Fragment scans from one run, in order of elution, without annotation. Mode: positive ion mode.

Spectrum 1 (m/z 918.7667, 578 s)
strong (>30%): 603.530 618.512 619.522 883.768 901.771
medium (5-30%): 575.499 577.512 591.494 593.505 601.514 604.534 605.537 617.508 629.545 631.558
weak (<5%): 265.252 279.230 281.244 289.252 339.288 549.482 573.482 576.500 578.517 579.524 592.496 599.500 602.515 620.527 621.534 627.528 645.537 647.557 865.756 900.780 915.843

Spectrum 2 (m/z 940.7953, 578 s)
strong (>30%): 940.786
medium (5-30%): 603.530 617.509 641.507 905.756 923.765
weak (<5%): 285.220 303.230 339.287 575.503 577.513 589.477 591.493 595.475 599.501 601.510 605.554 615.494 619.524 621.488 623.500 625.510 627.536 629.544 639.483 643.528 649.519 653.553 655.566 667.522 669.536 746.563 746.598 790.696 937.745 937.788

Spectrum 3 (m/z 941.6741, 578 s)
strong (>30%): 195.035 924.759 941.663
medium (5-30%): 603.528 604.533 618.516 641.510 642.511 906.756
weak (<5%): 116.968 339.288 577.499 577.518 578.530 592.484 600.499 601.511 602.519 615.491 616.498 617.514 625.510 627.528 628.544 629.551 630.550 643.530 644.523 654.547 747.576 769.641 799.631 811.643 906.720 923.768 938.745

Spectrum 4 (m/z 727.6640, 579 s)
strong (>30%): 692.648 727.662
medium (5-30%): 426.401 427.403 453.391 454.393 467.407 468.411 481.424 482.425 496.440 509.455 510.458 524.469 538.485 552.501
weak (<5%): 313.268 314.275 315.281 339.286 340.294 341.292 342.297 425.398 426.364 428.401 439.386 440.377 452.416 495.441 523.470 537.483 566.518 689.639 691.655 710.656

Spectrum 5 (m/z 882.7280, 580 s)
strong (>30%): 882.728
medium (5-30%): 197.081 551.500 565.515 577.515 591.530 593.541 847.760 865.778
weak (<5%): 59.063 184.072 217.195 313.277 519.434 545.448 549.495 563.502 564.500 566.520 567.522 573.486 576.503 578.516 579.531 581.516 592.529 595.542 605.538 606.543 607.536 609.531 681.629 741.673 797.648 865.693 879.944

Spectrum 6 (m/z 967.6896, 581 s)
strong (>30%): 195.036 967.681
weak (<5%): 116.968 134.978 603.530 604.536 630.542 668.533 795.652 932.763 950.775 950.807

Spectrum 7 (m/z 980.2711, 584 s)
strong (>30%): 980.272
medium (5-30%): 281.051 355.067 429.092 503.103 786.602
weak (<5%): 100.112 184.072 195.037 221.088 266.992 295.104 299.062 341.013 369.117 415.043 429.064 563.493 592.546 604.525 618.543 651.142 667.560 711.589 725.174 785.643 786.550 786.673 821.654 822.695 837.696 895.731 897.750 898.751 909.713 909.757

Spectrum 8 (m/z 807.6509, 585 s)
strong (>30%): 535.461 536.462 790.759
medium (5-30%): 59.064 506.428 507.433 508.439 508.507 509.444 510.450 520.441 521.444 522.449 522.522 523.524 524.526 525.532 533.452 534.456 547.467 548.471 549.474 550.479 562.484 563.492 564.495 574.486 575.493 576.496 624.499 690.703 708.718 748.492 772.748 789.773 790.681

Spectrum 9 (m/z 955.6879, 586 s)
strong (>30%): 195.036 761.584 955.684
medium (5-30%): 116.969 760.578
weak (<5%): 59.064 184.073 604.533 655.519 656.522 873.681 873.740 897.725 920.770 938.777

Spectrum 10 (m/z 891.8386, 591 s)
strong (>30%): 577.520 578.518 592.498 618.516 804.777 874.751
medium (5-30%): 522.522 540.533 552.505 574.491 576.511 589.477 590.485 591.493 603.526 604.534 605.545 606.551 617.512 786.763 792.779 809.660 856.742
weak (<5%): 314.281 339.288 340.298 546.461 549.485 550.483 551.505 573.481 575.501 620.521 621.489 622.492 831.664

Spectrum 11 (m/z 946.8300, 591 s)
strong (>30%): 647.556 946.831
medium (5-30%): 603.533 604.535 605.542 619.526 629.544 631.561 646.545 657.577 911.799 929.802
weak (<5%): 195.038 196.038 289.256 339.290 575.498 577.518 591.504 601.514 617.525 618.518 620.528 621.535 627.530 630.552 632.571 633.571 645.540 659.596 673.574 675.581 886.642 893.789 928.811 943.794

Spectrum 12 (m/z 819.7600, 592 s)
strong (>30%): 520.441 547.467 548.470 576.503
medium (5-30%): 519.438 522.456 575.499 802.693
weak (<5%): 121.102 135.117 219.211 237.222 238.225 265.253 311.258 312.260 521.452 546.455 546.717 549.479 550.486 573.485 574.486 578.512 602.518 604.534 784.684 817.085

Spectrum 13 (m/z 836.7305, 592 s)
strong (>30%): 523.469 549.485 551.499 819.760
medium (5-30%): 88.077 313.272 536.501 537.501 547.469 548.471 563.465 563.518 577.513
weak (<5%): 59.063 100.114 184.073 519.438 520.438 521.452 534.482 535.483 536.541 545.457 562.517 575.492 576.506 591.495 801.780 834.014 834.049

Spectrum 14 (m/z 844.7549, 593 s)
strong (>30%): 545.451 547.464 549.478 572.472 573.481 574.487 575.495 827.701
medium (5-30%): 311.257 312.261 339.288 519.436 520.439 521.445 522.453 523.464 544.441 546.453 548.471 562.516 571.468 576.501 577.508 599.494 600.501 601.510 602.519 603.521 809.687
weak (<5%): 184.073 235.205 237.220 261.221 313.266 543.442 842.016

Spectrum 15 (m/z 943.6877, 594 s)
strong (>30%): 195.036 926.783
medium (5-30%): 116.970 597.480 598.485 602.516 603.534 604.533 618.510 619.528 620.531 630.551 643.526 644.529 908.766
weak (<5%): 339.288 562.513 576.506 577.522 578.514 601.506 605.547 606.547 617.503 621.481 622.497 624.500 627.545 628.532 629.538 629.559 642.521 647.501 672.503 674.503 798.669

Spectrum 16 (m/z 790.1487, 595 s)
strong (>30%): 184.073 519.438 521.455 547.472
medium (5-30%): 185.077 490.483 491.407 493.431 517.418 523.469 549.484 573.498 575.499
weak (<5%): 125.002 185.067 186.072 195.047 233.190 285.246 313.277 402.197 467.400 489.400 490.498 508.529 521.333 545.441 545.470 547.504 551.497 551.529 605.544 605.566 732.528 732.550 753.755

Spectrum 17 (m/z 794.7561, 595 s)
strong (>30%): 494.427 495.431 521.450 522.457 523.461 548.474 549.478 550.489 551.492 577.508
medium (5-30%): 493.423 496.443 497.446 519.439 520.442 547.470 576.505 578.519 579.522 605.537 777.682
weak (<5%): 121.102 135.118 237.223 238.225 285.242 286.246 311.259 312.262 313.271 314.278 524.471 525.475 575.501 604.531 792.154

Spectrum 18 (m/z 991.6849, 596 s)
strong (>30%): 797.656 991.680
medium (5-30%): 217.018

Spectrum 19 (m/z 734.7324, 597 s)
strong (>30%): 184.074 348.362 716.722
medium (5-30%): 698.711 734.741
weak (<5%): 125.000 185.076 186.078 320.333 336.362 366.372 369.355 376.396 394.397 593.547 686.715 717.573 717.621 732.196 732.248

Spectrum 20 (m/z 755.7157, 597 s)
strong (>30%): 481.424 482.427 495.438 496.442 509.454 510.458 524.474 538.488
medium (5-30%): 467.409 468.412 523.471 537.486 551.502 552.504 566.521 720.682
weak (<5%): 95.087 211.207 225.221 239.237 240.240 340.297 453.399 454.406 455.431 565.512 580.536 753.274

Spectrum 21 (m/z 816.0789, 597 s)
strong (>30%): 184.074 547.470 549.488
medium (5-30%): 481.423 481.454 493.419 495.449 507.435 509.454 516.508 517.416 521.451 535.467 537.481 545.458 563.499 575.501 577.515 604.028 798.046
weak (<5%): 125.003 185.078 233.203 239.236 265.256 313.277 428.024 467.402 523.485 535.497 543.442 573.489 577.553 603.005 622.051 758.580

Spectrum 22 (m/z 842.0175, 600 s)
strong (>30%): 184.073 573.484
medium (5-30%): 313.274 519.439 521.459 543.436 545.452 547.455 547.473 571.467 575.504 577.519 599.508 601.512 824.748 825.688
weak (<5%): 135.122 233.186 235.211 261.220 311.253 339.290 499.443 549.487 552.519 568.459 569.462 572.451 597.476 603.539 784.590 785.670 807.688 823.709 824.728 839.082

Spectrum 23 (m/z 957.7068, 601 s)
strong (>30%): 195.037 875.703
medium (5-30%): 116.969 612.507 899.713 940.792
weak (<5%): 134.981 184.073 561.484 604.533 611.498 611.540 621.486 622.473 648.507 660.513 762.606 763.597 823.679 850.697 850.720 858.841 897.702 922.773 939.845 939.909 940.736 954.681 954.730

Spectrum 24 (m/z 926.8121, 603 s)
strong (>30%): 100.113
medium (5-30%): 83.087 184.074 576.507 732.549 923.829
weak (<5%): 598.485 923.788

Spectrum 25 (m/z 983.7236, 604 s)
strong (>30%): 195.036 983.720
medium (5-30%): 116.969 789.610
weak (<5%): 184.074 638.513 788.614 825.692 901.702 901.746 925.723 966.820

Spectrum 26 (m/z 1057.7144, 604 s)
strong (>30%): 195.036 1057.705
medium (5-30%): 116.967 863.707 899.708
weak (<5%): 134.980 152.986 849.674 862.705 875.670 1039.615 1040.873

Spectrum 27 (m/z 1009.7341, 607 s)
strong (>30%): 195.037 1009.737
medium (5-30%): 815.670
weak (<5%): 116.969 152.989 184.076 814.660 825.710 851.680 851.711 927.722 992.740

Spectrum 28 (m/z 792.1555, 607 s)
strong (>30%): 495.440 519.437 521.457 523.472 547.463 549.489
medium (5-30%): 184.074 493.436 518.526 551.495 575.501 579.538 651.522 734.585 774.770
weak (<5%): 185.081 186.082 239.230 467.429 493.416 521.429 521.482 523.511 551.510 603.547

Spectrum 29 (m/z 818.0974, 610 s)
strong (>30%): 184.074 547.469 549.482
medium (5-30%): 185.079 237.218 313.275 519.443 521.446 533.448 545.451 551.510 573.486 575.493 575.522 760.595 800.787 801.681
weak (<5%): 125.001 186.079 521.462 523.468 535.469 563.493 577.509 577.528 815.066

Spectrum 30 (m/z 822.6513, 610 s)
strong (>30%): 522.457 523.460 548.472 549.479 550.486 551.490 576.504 577.507
medium (5-30%): 521.454 524.472 525.477 547.469 575.500 578.519 579.522 604.535 605.539 805.714
weak (<5%): 135.118 219.211 237.222 238.225 239.235 265.253 266.256 285.242 286.246 311.258 312.261 313.272 314.277 339.289 340.293 603.530 787.703 820.096

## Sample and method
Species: Homo sapiens
Sample: method: positive mode QTOF; material: cultured liver cells; strain: HepG2
Project: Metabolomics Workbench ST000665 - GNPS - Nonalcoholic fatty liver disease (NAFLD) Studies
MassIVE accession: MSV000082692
